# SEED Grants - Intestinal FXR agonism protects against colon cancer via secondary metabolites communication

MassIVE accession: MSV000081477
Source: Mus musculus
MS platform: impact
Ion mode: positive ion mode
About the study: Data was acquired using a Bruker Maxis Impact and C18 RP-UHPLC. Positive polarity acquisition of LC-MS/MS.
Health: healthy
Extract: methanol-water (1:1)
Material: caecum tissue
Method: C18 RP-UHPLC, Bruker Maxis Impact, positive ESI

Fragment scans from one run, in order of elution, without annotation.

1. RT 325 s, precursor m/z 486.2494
tall (> 50 %):
213.1124
medium (10–50 %):
198.0883 214.1162
short (≤ 10 %):
146.0594 164.0704 197.1177 212.1057 256.1329 274.1424 486.2491

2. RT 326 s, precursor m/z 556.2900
tall (> 50 %):
267.1592
medium (10–50 %):
235.1328 268.1634
short (≤ 10 %):
236.1401 266.1534 524.2643 525.2661

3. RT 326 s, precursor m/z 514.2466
tall (> 50 %):
211.1334
medium (10–50 %):
197.1180 212.1369
short (≤ 10 %):
210.1270 225.1119

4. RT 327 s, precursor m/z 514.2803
tall (> 50 %):
211.1330
medium (10–50 %):
197.1174 212.1366
short (≤ 10 %):
196.1111 210.1268 225.1129 514.2799

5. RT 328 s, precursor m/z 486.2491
tall (> 50 %):
197.1201 213.1132
medium (10–50 %):
131.0846 183.1044 198.1218 199.0982 212.1064 214.1160 241.1049
short (≤ 10 %):
174.1140 177.0794 179.0946 211.1329 235.1327 273.1147 317.6992 342.1793 466.2573

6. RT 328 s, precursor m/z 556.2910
tall (> 50 %):
267.1597
medium (10–50 %):
266.1523 268.1635 538.2788
short (≤ 10 %):
183.1009 211.0981 220.1084 225.1129 234.1271 235.1331 236.1378 237.1492 249.1488 250.1516 281.1384 526.2820 539.2855 556.2937

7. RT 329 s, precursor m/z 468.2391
tall (> 50 %):
197.1177
medium (10–50 %):
196.1115 198.1212
short (≤ 10 %):
182.0953 183.1015

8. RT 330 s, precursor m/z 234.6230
tall (> 50 %):
183.1030 197.1167
medium (10–50 %):
165.0712 181.0875 182.0957
short (≤ 10 %):
79.0529 93.0723 116.9866 136.9546 137.0949 151.0870 163.1164 166.0779 184.1078 185.0489 196.1084 200.1052 215.0581

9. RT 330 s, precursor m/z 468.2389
tall (> 50 %):
197.1177
medium (10–50 %):
196.1110 198.1216
short (≤ 10 %):
183.1014 468.2402

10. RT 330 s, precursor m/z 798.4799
tall (> 50 %):
197.1178
medium (10–50 %):
198.1200 409.1611
short (≤ 10 %):
182.0925 183.0996 196.1120 409.2568 410.1667 485.2440 486.2527 487.2510 509.2295 762.4594

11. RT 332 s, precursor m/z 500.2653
tall (> 50 %):
197.1179 211.1329
medium (10–50 %):
198.1228 210.1276 212.1395 227.0902 374.1966 500.2630
short (≤ 10 %):
177.0768 183.1012 196.1114 199.0965 211.0969 213.0767 213.1442 375.2006 387.1703 402.1935

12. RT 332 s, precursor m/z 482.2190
tall (> 50 %):
211.0967
medium (10–50 %):
183.1011 212.1006
short (≤ 10 %):
184.0893 184.1017 197.1189 198.1213 210.0903 211.1335 212.1382 428.3172 479.2219

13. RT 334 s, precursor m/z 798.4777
tall (> 50 %):
197.1176
medium (10–50 %):
196.1109 198.1211 409.1621
short (≤ 10 %):
183.1013 409.2543 410.1649 473.3251 485.2435 486.2481 487.2538 491.3372

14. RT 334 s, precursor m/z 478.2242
tall (> 50 %):
197.1174 211.1334
medium (10–50 %):
183.1028 196.1117 198.1202 210.0886 211.0995 478.2213
short (≤ 10 %):
105.0712 134.0706 136.0737 159.0637 163.1062 165.0548 182.0943 210.1262 212.1418 464.2021

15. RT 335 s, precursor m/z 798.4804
tall (> 50 %):
197.1182
medium (10–50 %):
183.1036 196.1112 198.1219
short (≤ 10 %):
129.1023 161.1325 182.0937 184.1083 473.3314 485.2383 486.2463 487.2604 488.2642 491.3378 509.3459 762.4531

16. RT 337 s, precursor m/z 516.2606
tall (> 50 %):
199.0971 241.1077
medium (10–50 %):
211.1328 240.1034 242.1101
short (≤ 10 %):
197.1166 198.0912 198.1182 200.0998 212.1363

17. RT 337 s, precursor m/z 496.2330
tall (> 50 %):
225.1127
medium (10–50 %):
183.1032 226.1167
short (≤ 10 %):
182.0920 184.0849 184.1044 197.1187 198.1208 209.1117 224.1065 227.1248 298.1346 431.2431 432.2490 449.2563 467.2608 494.2552

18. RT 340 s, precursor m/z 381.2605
tall (> 50 %):
381.2605
medium (10–50 %):
108.0937 122.1064
short (≤ 10 %):
105.0727 107.0843 109.0642 130.0487 149.0615 199.1473 204.1302 211.0104 229.0844 234.0994 244.1328 273.9350 295.8274 301.2496 352.0766

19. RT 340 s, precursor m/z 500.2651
tall (> 50 %):
227.1283
medium (10–50 %):
212.1049 228.1335 500.2675
short (≤ 10 %):
140.0680 146.0611 183.1012 188.0683 196.1104 197.1197 198.1194 211.0984 213.0711 213.1103 214.1090 226.1208 256.1342 274.1415

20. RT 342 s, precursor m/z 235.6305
tall (> 50 %):
183.1019
medium (10–50 %):
182.0947 184.1048 197.1183
short (≤ 10 %):
146.0585 147.0443 163.0623 166.0750 169.0882 181.0869 196.1095 198.1231 199.1258

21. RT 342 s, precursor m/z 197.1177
tall (> 50 %):
182.0941 197.1182
medium (10–50 %):
154.0757 155.0835 181.0867 183.0960
short (≤ 10 %):
129.0681 140.0635 142.0760 152.0599 153.0674 156.0870 165.0649 166.0753 167.0802 168.0912 180.0787 195.0995

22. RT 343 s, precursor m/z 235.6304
tall (> 50 %):
183.1020
medium (10–50 %):
182.0952 184.1058 197.1176
short (≤ 10 %):
146.0606 147.0418 162.0558 163.0618 166.0748 169.0887 174.0546 181.0857 196.1100 198.1228

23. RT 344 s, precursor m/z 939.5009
tall (> 50 %):
197.1181 211.0964
medium (10–50 %):
183.1032 198.1160 212.1027 437.1891 453.1748 457.2192 484.2313 506.2148 558.1978 936.3950
short (≤ 10 %):
129.1008 132.0766 136.0738 159.0894 196.1080 507.2178

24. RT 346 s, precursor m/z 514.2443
tall (> 50 %):
199.0969 241.1072 274.1435
medium (10–50 %):
146.0588 148.0755 164.0706 240.1012 242.1103 275.1453
short (≤ 10 %):
83.0862 111.0796 159.0652 179.0925 198.0906 200.1004 256.1315 276.1554 511.2872

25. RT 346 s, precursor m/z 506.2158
tall (> 50 %):
197.1185
medium (10–50 %):
183.1053 198.1216 234.1312 235.1339 236.1397 506.2191
short (≤ 10 %):
177.1629 196.1153 211.1363 221.1121 225.1193 226.1136 243.0973 279.1556 411.2108 444.3471 445.1958

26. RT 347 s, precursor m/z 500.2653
tall (> 50 %):
225.1125
medium (10–50 %):
183.1013 226.1159
short (≤ 10 %):
184.0876 185.0877 197.1176 213.0788 224.1062 227.1181

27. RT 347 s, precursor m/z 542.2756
tall (> 50 %):
183.1022 209.1169 269.1389 482.2536
medium (10–50 %):
182.0942 208.1114 210.1272 211.1319 225.1106 250.1199 251.1310 297.1192 396.1844 481.2552 483.2598 539.2813
short (≤ 10 %):
212.1328 270.1423

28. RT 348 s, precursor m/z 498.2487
tall (> 50 %):
225.1125
medium (10–50 %):
183.1020 226.1158
short (≤ 10 %):
182.0952 184.0869 224.1063

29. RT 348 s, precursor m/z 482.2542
tall (> 50 %):
197.1178 211.1331 482.2542
medium (10–50 %):
196.1117 198.1204 210.1269 212.1376
short (≤ 10 %):
109.0646 211.0980 276.1731 277.1787 467.2294

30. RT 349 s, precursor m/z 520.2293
tall (> 50 %):
520.2319
medium (10–50 %):
197.1173 225.1113 226.1153
short (≤ 10 %):
182.0945 183.1037 186.9901 209.1272 233.0760 233.1182 235.1295 249.1110 250.1147 251.1260 323.1324 335.2151 433.7351 457.4125

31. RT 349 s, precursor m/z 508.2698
tall (> 50 %):
235.1333 236.1398 508.2693
medium (10–50 %):
234.1266 237.1129
short (≤ 10 %):
168.0902 220.1113 221.1158 237.1434 268.1314

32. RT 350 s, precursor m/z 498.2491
tall (> 50 %):
225.1122
medium (10–50 %):
183.1021 226.1156
short (≤ 10 %):
182.0943 184.0857 224.1058

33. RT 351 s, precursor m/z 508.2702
tall (> 50 %):
235.1327 508.2687
medium (10–50 %):
236.1399 237.1127
short (≤ 10 %):
95.0875 151.1134 183.1017 210.1231 211.1338 212.1367 220.1117 234.1259 237.1433 239.1321 268.1308 269.1265 336.8670 367.2128

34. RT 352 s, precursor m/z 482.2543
tall (> 50 %):
197.1172 211.1333
medium (10–50 %):
196.1135 198.1219 210.1263 212.1372 482.2544
short (≤ 10 %):
183.1021 211.1011 213.1393 467.2317

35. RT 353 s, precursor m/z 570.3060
tall (> 50 %):
207.1019 538.2802
medium (10–50 %):
208.1035 249.1483 281.1748 512.2642 528.2603 537.2781 539.2825 540.2886 570.3081
short (≤ 10 %):
206.0959 248.1431 250.1558 267.1609 280.1663 513.2725 529.2607

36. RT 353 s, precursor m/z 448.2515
tall (> 50 %):
139.0485
medium (10–50 %):
105.0679 125.0940 141.0718 145.1017 161.1329 171.1101 183.0990 193.0892 215.1798 335.2096 353.1974 367.2148 368.2188 385.2187 417.2712 431.2935
short (≤ 10 %):
197.1190

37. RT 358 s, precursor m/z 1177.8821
tall (> 50 %):
357.2779
medium (10–50 %):
358.2812 375.2885 785.5906
short (≤ 10 %):
339.2672 359.2845 376.2925 767.5804 786.5944

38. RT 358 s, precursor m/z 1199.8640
tall (> 50 %):
415.2809
medium (10–50 %):
416.2841 433.2916 807.5717
short (≤ 10 %):
413.2665 417.2871 419.1822 434.2951 808.5757 809.5762

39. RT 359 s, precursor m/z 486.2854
tall (> 50 %):
197.1176 211.1334
medium (10–50 %):
196.1117 198.1212 212.1376 486.2842
short (≤ 10 %):
210.1257 471.2596 484.2692

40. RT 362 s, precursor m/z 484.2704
tall (> 50 %):
197.1179 211.1336 484.2700
medium (10–50 %):
196.1112 198.1209 210.1269 212.1373
short (≤ 10 %):
199.1244 213.1416 466.2588 469.2464 470.2490

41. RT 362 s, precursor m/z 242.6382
tall (> 50 %):
197.1175
medium (10–50 %):
196.1110 198.1212
short (≤ 10 %):
163.0612 182.0950 183.1027 211.1331 212.1391

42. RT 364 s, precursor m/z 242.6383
tall (> 50 %):
197.1178
medium (10–50 %):
196.1108 198.1208
short (≤ 10 %):
162.0533 163.0628 181.0846 182.0938 183.1034 195.1025 211.1327 212.1403

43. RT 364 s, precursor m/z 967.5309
tall (> 50 %):
211.1337 484.2687
medium (10–50 %):
485.2689
short (≤ 10 %):
95.0797 120.0802 129.1060 136.0814 171.0838 183.1038 198.1231 210.1264 212.1337 236.1191 359.2100 483.2604 487.2724 675.3752 880.5037

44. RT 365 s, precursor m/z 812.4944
tall (> 50 %):
197.1174
medium (10–50 %):
196.1116 198.1194
short (≤ 10 %):
183.1027 486.2500 487.3403

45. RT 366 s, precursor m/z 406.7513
tall (> 50 %):
197.1177
medium (10–50 %):
196.1109 333.3301 334.3288 360.3369
short (≤ 10 %):
121.1006 161.1270 164.1263 168.0889 182.0951 183.1021 184.1074 198.1221 213.1436 259.1693 345.3230 362.2893 362.3534

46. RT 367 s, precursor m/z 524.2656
tall (> 50 %):
235.1334 236.1398 524.2638
medium (10–50 %):
398.1971 426.1915
short (≤ 10 %):
220.1093 221.1162 234.1268 237.1462 268.1309 397.1898 399.2013 400.2061 427.1954

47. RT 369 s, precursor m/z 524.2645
tall (> 50 %):
235.1336 236.1400
medium (10–50 %):
234.1273 237.1406 249.1505 251.1292 398.1989 399.2007 426.1909 522.2841 524.2632
short (≤ 10 %):
220.1066 235.1779 250.1565 252.1290 268.1288 397.1834 428.2184

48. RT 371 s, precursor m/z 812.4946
tall (> 50 %):
197.1175
medium (10–50 %):
196.1114 198.1217
short (≤ 10 %):
183.1009 211.1353 486.2479 487.3377

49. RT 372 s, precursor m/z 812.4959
tall (> 50 %):
197.1177
medium (10–50 %):
196.1106 198.1188 211.1324
short (≤ 10 %):
183.0998 484.2722 485.2427 486.2469 487.2508 487.3437 488.3480 505.3545 540.2982 776.4701 794.4806

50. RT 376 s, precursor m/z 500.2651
tall (> 50 %):
213.1124
medium (10–50 %):
212.1054 214.1151 288.1605
short (≤ 10 %):
146.0584 178.0888 185.1166 191.0888 197.0789 198.0916 211.0968 211.1336 256.1297 289.1667 500.2650

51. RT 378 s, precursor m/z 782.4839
tall (> 50 %):
197.1178
medium (10–50 %):
196.1118 198.1207 470.2517
short (≤ 10 %):
183.1008 391.2486 469.2452 471.2576 472.2615 473.3265 491.3406 746.4564

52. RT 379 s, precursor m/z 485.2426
tall (> 50 %):
183.1015 196.1108 197.1174
medium (10–50 %):
182.0959 211.1326 212.1388 482.2500 483.2553
short (≤ 10 %):
131.0861 184.1053 198.1246 211.0970 254.0933 264.2012 331.1680 378.2044 393.2319 468.2410

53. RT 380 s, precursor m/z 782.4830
tall (> 50 %):
197.1175
medium (10–50 %):
196.1124 198.1206 470.2552
short (≤ 10 %):
183.1018 189.1083 468.2331 469.2475 471.2574 473.3245 491.3375 509.3486 746.4586

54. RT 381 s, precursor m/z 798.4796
tall (> 50 %):
183.1020
medium (10–50 %):
182.0937 197.1175
short (≤ 10 %):
184.1051 196.1109 198.1205 203.1263 277.2173 391.2451 485.2420 763.4545

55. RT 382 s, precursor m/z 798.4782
tall (> 50 %):
183.1027 197.1194
medium (10–50 %):
179.1458 182.0929 184.1045 196.1104 198.1212 213.1126 367.2096 486.2397 489.3206 568.3227 569.3340 798.4757
short (≤ 10 %):
159.0928 203.1270 472.2313 493.2233

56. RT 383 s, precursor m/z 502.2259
tall (> 50 %):
229.0898
medium (10–50 %):
183.1025 230.0928
short (≤ 10 %):
182.0943 184.1048 197.1143 214.0655 228.0833 231.0856

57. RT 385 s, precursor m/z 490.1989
tall (> 50 %):
217.0624
medium (10–50 %):
216.0600 218.0711 219.0593
short (≤ 10 %):
124.9991 135.1184 167.1114 183.1020 184.1072 197.1161 198.1189 211.1344 220.0621 337.1093 374.7866 412.0840 487.3792 488.2118

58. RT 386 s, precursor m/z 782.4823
tall (> 50 %):
197.1176
medium (10–50 %):
196.1115 198.1218 470.2533
short (≤ 10 %):
125.0950 183.1001 209.1168 379.2088 469.2440 471.2551 473.3255

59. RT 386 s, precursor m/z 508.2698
tall (> 50 %):
235.1328 508.2696
medium (10–50 %):
236.1397
short (≤ 10 %):
219.1059 220.1075 221.1159 233.1165 234.1259 237.1454 268.1369

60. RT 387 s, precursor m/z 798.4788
tall (> 50 %):
183.1026
medium (10–50 %):
184.1071 197.1206
short (≤ 10 %):
86.0982 119.9575 145.0994 182.0993 196.1135 198.1227 305.2123 347.2213 391.2456 474.3262 485.2363 493.3163 509.3455 640.3624 795.5566

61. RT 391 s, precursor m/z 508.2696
tall (> 50 %):
235.1333 236.1398 508.2694
short (≤ 10 %):
220.1097 221.1162 234.1266 237.1437 268.1310

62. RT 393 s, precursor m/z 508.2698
tall (> 50 %):
235.1333 236.1395 508.2693
medium (10–50 %):
234.1274
short (≤ 10 %):
220.1111 221.1153 237.1436 268.1295

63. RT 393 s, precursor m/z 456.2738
tall (> 50 %):
183.1006 197.1179
medium (10–50 %):
196.1101 198.1198 211.1336
short (≤ 10 %):
120.0835 137.1318 151.1121 165.0928 167.0849 184.1079 185.1116 210.1263 212.1390 267.0665 273.3244 410.2156 441.2530

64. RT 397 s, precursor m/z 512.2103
tall (> 50 %):
227.1284
medium (10–50 %):
211.0973 212.1055 226.1200 228.1328 239.0725 512.2108
short (≤ 10 %):
146.0576 183.1038 210.0901 211.1347 213.1131 223.0958 236.1309 240.0823 241.0713 288.1607 312.2895

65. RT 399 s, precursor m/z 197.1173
tall (> 50 %):
155.0832 182.0949 197.1181
medium (10–50 %):
153.0661 154.0753 156.0859 166.0758 180.0788 181.0884
short (≤ 10 %):
91.0574 116.0639 131.0780 157.1005 168.0952 169.0614 183.0954 194.0942 195.1021

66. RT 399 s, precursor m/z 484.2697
tall (> 50 %):
197.1175
medium (10–50 %):
196.1114 198.1209
short (≤ 10 %):
183.1019

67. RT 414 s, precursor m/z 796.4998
tall (> 50 %):
197.1178
medium (10–50 %):
196.1109 198.1212 470.2527
short (≤ 10 %):
203.1259 468.2437 469.2453 471.2607 487.3415 760.4736

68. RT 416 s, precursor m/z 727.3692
tall (> 50 %):
454.2335
medium (10–50 %):
199.1102 453.2284 455.2396
short (≤ 10 %):
150.0625 159.0679 166.0913 181.0935 182.1021 198.0987 200.1109 436.2252 456.2428 600.2878

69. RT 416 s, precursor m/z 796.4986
tall (> 50 %):
197.1175
medium (10–50 %):
183.1015 184.1043 198.1212 470.2509
short (≤ 10 %):
86.0987 175.1119 196.1158 209.1145 211.1007 295.1909 359.1218 393.2314 403.2051 471.2438 485.2471 487.3486 610.3417

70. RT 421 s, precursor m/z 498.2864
tall (> 50 %):
197.1176
medium (10–50 %):
196.1110 198.1230 211.1337
short (≤ 10 %):
183.1010 212.1362 225.1494 498.2866

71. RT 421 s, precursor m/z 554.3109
tall (> 50 %):
207.1013 522.2850
medium (10–50 %):
206.0936 249.1500 250.1527 267.1575 523.2890 554.3148
short (≤ 10 %):
195.1044 208.1093 211.1335 248.1423 251.1640 281.1448 410.9895 496.2693 512.2673 521.2859

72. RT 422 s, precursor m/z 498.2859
tall (> 50 %):
211.1334
medium (10–50 %):
197.1174 212.1362 498.2856
short (≤ 10 %):
196.1117 198.1207 210.1279 483.2599

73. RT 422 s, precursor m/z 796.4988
tall (> 50 %):
197.1173
medium (10–50 %):
196.1111 198.1208 470.2534
short (≤ 10 %):
183.1029 209.1162 469.2464 471.2584 487.3413

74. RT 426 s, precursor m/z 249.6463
tall (> 50 %):
197.1176
medium (10–50 %):
196.1100 198.1207 211.1330
short (≤ 10 %):
146.0597 155.0833 177.0789 182.0947 183.1043 195.1037 212.1354
